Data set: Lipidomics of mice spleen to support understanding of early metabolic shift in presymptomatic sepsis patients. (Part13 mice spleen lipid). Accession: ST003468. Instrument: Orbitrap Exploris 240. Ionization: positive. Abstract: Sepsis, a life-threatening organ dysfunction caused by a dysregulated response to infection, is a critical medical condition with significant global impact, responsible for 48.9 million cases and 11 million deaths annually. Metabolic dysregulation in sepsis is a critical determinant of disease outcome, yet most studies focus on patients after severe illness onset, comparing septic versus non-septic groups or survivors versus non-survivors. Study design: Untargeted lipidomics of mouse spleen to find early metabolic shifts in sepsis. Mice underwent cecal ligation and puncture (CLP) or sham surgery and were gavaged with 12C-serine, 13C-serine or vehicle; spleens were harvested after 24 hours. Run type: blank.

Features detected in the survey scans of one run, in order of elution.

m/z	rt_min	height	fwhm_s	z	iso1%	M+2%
521.828	16.37	9.4e4	8	-	-	-
484.384	16.38	2.1e5	295	-	-	-
520.332	16.38	2.1e5	5	-	-	-
665.499	16.38	2.0e5	8	-	-	-
662.497	16.38	1.9e5	7	3	114	-
778.914	16.38	1.9e5	5	-	-	-
284.331	16.38	1.8e5	5	-	-	-
782.079	16.38	1.7e5	7	-	-	-
470.369	16.38	1.6e5	449	-	-	-
660.489	16.38	1.4e5	49	-	-	-
855.972	16.38	1.3e5	5	-	-	-
739.551	16.38	9.9e4	92	-	-	-
551.344	16.38	9.1e4	5	-	-	-
720.538	16.39	1.2e5	12	3	184	-
450.415	16.39	9.3e4	9	-	-	-
700.427	16.40	1.3e5	20	-	-	-
820.603	16.40	1.0e5	5	-	-	-
890.817	16.40	9.1e4	7	-	-	-
926.686	16.40	9.0e4	8	2	135	-
864.799	16.41	6.2e4	6	-	-	-
707.588	16.41	5.4e4	13	-	-	-
827.710	16.43	1.6e5	5	-	-	-
304.896	16.43	8.8e4	85	-	-	-
909.555	16.43	5.5e4	26	-	-	-
878.815	16.44	1.6e5	9	-	-	-
956.864	16.44	1.6e5	6	1	77	38
942.846	16.44	8.5e4	5	-	-	-
543.842	16.44	7.8e4	6	-	-	-
836.958	16.44	7.5e4	26	-	-	-
466.374	16.44	4.9e4	20	-	-	-
905.756	16.45	2.0e5	5	1	58	-
895.715	16.45	1.8e5	6	1	59	-
904.832	16.45	1.8e5	7	1	54	-
921.731	16.45	1.2e5	5	1	84	-
916.831	16.45	1.1e5	4	1	77	-
869.699	16.45	9.9e4	6	1	71	-
682.516	16.45	6.2e4	4	-	-	-
875.651	16.45	6.0e4	17	-	-	-
895.000	16.45	6.0e4	23	-	-	-
891.820	16.45	5.0e4	3	-	-	-
